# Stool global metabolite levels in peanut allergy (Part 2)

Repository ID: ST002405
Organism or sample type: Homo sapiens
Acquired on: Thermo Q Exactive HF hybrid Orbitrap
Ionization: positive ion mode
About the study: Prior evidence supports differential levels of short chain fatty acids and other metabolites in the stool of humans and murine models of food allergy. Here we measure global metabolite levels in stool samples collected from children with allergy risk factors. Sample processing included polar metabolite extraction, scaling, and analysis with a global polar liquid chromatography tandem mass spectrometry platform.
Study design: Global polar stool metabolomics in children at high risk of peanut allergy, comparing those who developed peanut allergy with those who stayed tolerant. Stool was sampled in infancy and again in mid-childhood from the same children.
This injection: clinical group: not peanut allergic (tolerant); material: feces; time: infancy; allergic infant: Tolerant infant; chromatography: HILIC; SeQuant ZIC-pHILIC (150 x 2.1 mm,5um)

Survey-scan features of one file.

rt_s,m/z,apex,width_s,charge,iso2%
172,347.2486,1.5e5,14,1,-
172,427.3593,1.5e5,17,1,-
172,312.3268,1.4e5,16,1,-
172,310.3108,1.3e5,16,-,-
173,284.2952,3.5e5,14,1,-
173,328.3219,3.1e5,18,1,-
173,283.2629,2.4e5,16,1,-
173,297.2795,2.4e5,14,1,-
173,328.2473,2.1e5,18,1,-
173,129.0548,1.4e5,18,-,-
175,318.3007,4.3e5,14,1,-
175,534.3467,2.8e5,22,1,-
175,316.2851,2.4e5,16,-,-
175,283.2640,1.8e5,19,1,-
175,129.0552,1.5e5,18,-,-
175,339.3440,1.4e5,16,-,-
175,281.2488,1.3e5,20,-,-
175,356.2812,1.3e5,16,1,-
177,297.2429,7.0e5,13,1,-
177,393.2864,5.8e5,16,1,-
177,276.2172,4.3e5,10,1,-
177,279.2325,3.7e5,16,-,-
177,330.2632,3.7e5,14,1,-
177,328.3202,3.0e5,16,1,-
177,328.2492,2.3e5,14,1,-
177,293.2104,2.2e5,17,-,-
177,281.2468,1.5e5,17,-,-
177,493.3556,1.4e5,30,-,-
177,267.1238,1.3e5,14,-,-
177,599.3762,1.3e5,17,1,-
178,365.2077,4.3e5,13,1,-
178,534.3487,3.7e5,13,1,-
178,330.2648,3.4e5,19,1,-
178,272.2014,2.8e5,15,1,-
178,495.3710,2.8e5,21,-,-
178,332.2802,2.7e5,7,1,-
178,509.3613,2.4e5,13,1,-
178,495.3666,2.0e5,22,1,-
178,311.2217,1.8e5,22,1,-
178,205.1227,1.5e5,29,-,-
178,388.1820,1.4e5,18,-,-
180,293.2122,1.3e5,36,-,-
180,271.2267,1.3e5,16,-,-
180,241.1797,1.3e5,34,-,-
182,331.2173,8.4e5,14,1,-
182,177.0550,7.2e5,12,-,-
182,243.1956,3.7e5,16,1,-
182,149.0238,2.6e5,14,-,-
183,83.0610,8.7e5,97,-,-
183,232.1699,7.9e5,13,1,-
183,288.1057,3.9e5,16,1,-
183,256.1703,2.5e5,12,-,-
183,332.2805,2.0e5,9,-,-
183,356.2616,1.9e5,16,-,-
183,511.3634,1.8e5,23,-,-
183,321.2050,1.4e5,13,-,-
183,294.1714,1.3e5,13,-,-
185,116.0533,4.3e5,9,-,-
185,316.2125,3.4e5,13,-,-
185,550.3421,3.1e5,18,1,-
185,358.2712,2.3e5,15,-,-
185,183.0785,1.7e5,10,-,-
185,218.0674,1.4e5,11,-,-
186,337.2014,7.2e5,12,1,-
186,206.0671,5.4e5,11,-,-
186,341.2447,3.9e5,13,1,-
186,313.2379,3.6e5,18,1,-
186,428.2843,1.5e5,20,-,-
186,143.1071,1.3e5,33,-,-
188,203.1215,6.9e5,11,-,-
188,341.2434,3.8e5,12,1,-
188,243.1278,2.3e5,13,-,-
188,358.2685,2.0e5,16,-,-
188,261.2067,1.9e5,12,-,-
188,379.2476,1.4e5,10,-,-
188,378.2406,1.4e5,13,-,-
188,428.2876,1.3e5,16,-,-
189,250.1441,5.2e5,11,-,-
189,517.3981,2.2e5,26,-,-
189,517.4031,2.1e5,22,-,-
189,202.1230,2.1e5,15,-,-
189,291.1744,1.5e5,12,-,-
189,370.2033,1.5e5,20,-,-
191,272.1859,6.1e5,9,-,-
191,291.1728,2.5e5,9,-,-
191,207.1595,2.4e5,11,-,-
191,224.1859,1.9e5,13,-,-
191,420.2266,1.6e5,15,-,-
192,194.1179,6.8e5,13,-,-
192,319.1660,6.0e5,13,1,-
192,571.3213,4.2e5,19,1,-
192,178.0359,3.9e5,10,-,-
192,344.2530,2.5e5,16,1,-
192,370.2062,2.3e5,13,-,-
192,220.0463,2.1e5,10,-,-
192,216.1596,2.1e5,13,-,-
192,473.2626,2.0e5,19,-,-
192,585.2697,1.5e5,19,1,-
192,479.3398,1.5e5,21,-,-
192,395.2282,1.5e5,19,-,-
192,317.1509,1.5e5,21,-,-
192,420.2304,1.4e5,17,-,-
195,348.2744,7.2e5,13,1,-
195,322.2127,5.4e5,13,-,-
195,277.1440,5.0e5,13,-,-
195,344.2555,3.4e5,14,1,-
195,295.1549,3.1e5,11,-,-
195,287.1971,2.6e5,7,-,-
195,408.3130,2.0e5,15,-,-
195,547.4102,1.5e5,15,-,-
195,88.0222,1.5e5,15,-,-
195,548.3493,1.5e5,12,2,-
195,187.1443,1.4e5,11,-,-
195,526.3318,1.3e5,13,-,-
196,394.2262,7.4e5,16,1,-
196,422.2914,6.3e5,19,1,-
196,564.3580,4.1e5,19,-,-
196,652.4156,2.2e5,19,-,-
196,295.1534,2.1e5,18,-,-
196,473.2674,2.1e5,17,-,-
196,240.0868,1.8e5,15,-,-
196,408.3089,1.8e5,11,-,-
196,225.1234,1.5e5,19,-,-
196,496.3372,1.5e5,14,-,-
196,195.1382,1.3e5,23,-,-
196,289.2123,1.3e5,9,-,-
198,208.0971,7.2e5,13,-,-
198,564.3620,6.8e5,14,1,-
198,536.3311,5.8e5,22,1,-
198,608.3882,3.1e5,15,1,-
198,376.2122,2.8e5,13,1,-
198,215.0962,2.5e5,9,-,-
198,423.2909,2.5e5,13,-,-
198,382.2967,2.3e5,13,-,-
198,519.4138,2.3e5,21,1,-
198,379.2497,2.1e5,21,-,-
198,652.4090,2.1e5,18,-,-
198,257.1493,2.1e5,13,-,-
198,684.4200,1.9e5,9,1,-
198,479.3350,1.5e5,25,-,-
198,496.3422,1.5e5,12,-,-
198,370.2942,1.4e5,15,-,-
198,490.3211,1.4e5,17,-,-
200,520.3348,8.7e5,15,1,-
200,422.2886,7.9e5,17,1,-
200,392.2787,6.5e5,15,-,-
200,536.3353,5.4e5,21,1,-
200,300.2283,5.3e5,11,1,-
200,468.3664,4.7e5,17,1,-
200,175.0902,4.0e5,11,-,-
200,245.1385,3.6e5,15,-,-
200,228.1231,2.9e5,15,-,-
200,549.4296,2.5e5,17,-,-
200,682.4071,2.3e5,17,-,-
200,382.2936,2.2e5,19,-,-
200,116.0709,1.9e5,34,-,-
200,368.2443,1.8e5,19,-,-
200,192.1020,1.7e5,13,-,-
200,469.3706,1.6e5,15,-,-
200,482.3463,1.6e5,17,-,-
200,497.3492,1.5e5,23,-,-
200,482.3094,1.4e5,19,-,-
200,504.3181,1.4e5,19,2,-
200,423.2730,1.3e5,28,-,-
202,202.1438,7.1e5,12,-,-
202,485.2689,6.4e5,17,1,-
202,410.2884,6.4e5,19,1,-
202,392.2803,6.3e5,15,-,-
202,468.3698,5.4e5,15,1,-
202,368.2798,3.8e5,14,1,-
202,433.2821,3.4e5,12,-,-
202,340.2339,2.6e5,11,-,-
202,519.3772,2.5e5,17,1,-
202,549.4244,2.4e5,15,-,-
202,531.3130,2.3e5,16,-,-
202,488.2702,2.2e5,10,-,-
202,421.2825,2.1e5,14,-,-
202,262.1650,2.0e5,15,-,-
202,414.3227,1.7e5,12,-,-
202,146.1177,1.6e5,8,-,-
202,370.2969,1.6e5,15,-,-
202,282.0730,1.5e5,10,-,-
202,532.3159,1.3e5,8,-,-
202,499.3659,1.3e5,20,-,-
202,324.0834,1.3e5,8,-,-
202,526.3362,1.3e5,10,-,-
202,364.2114,1.3e5,13,-,-
202,466.3553,1.3e5,15,-,-
202,165.1024,1.3e5,8,-,-
204,410.2909,6.9e5,14,1,-
204,354.2031,4.9e5,12,-,-
204,360.1831,4.6e5,12,-,-
204,470.3832,4.1e5,16,1,-
204,553.2955,3.9e5,12,1,-
204,440.2821,3.8e5,17,-,-
204,303.1696,3.8e5,23,-,-
204,215.1755,3.7e5,10,-,-
204,483.2515,3.4e5,12,-,-
204,557.3266,3.2e5,12,1,-
204,273.1807,2.8e5,15,-,-
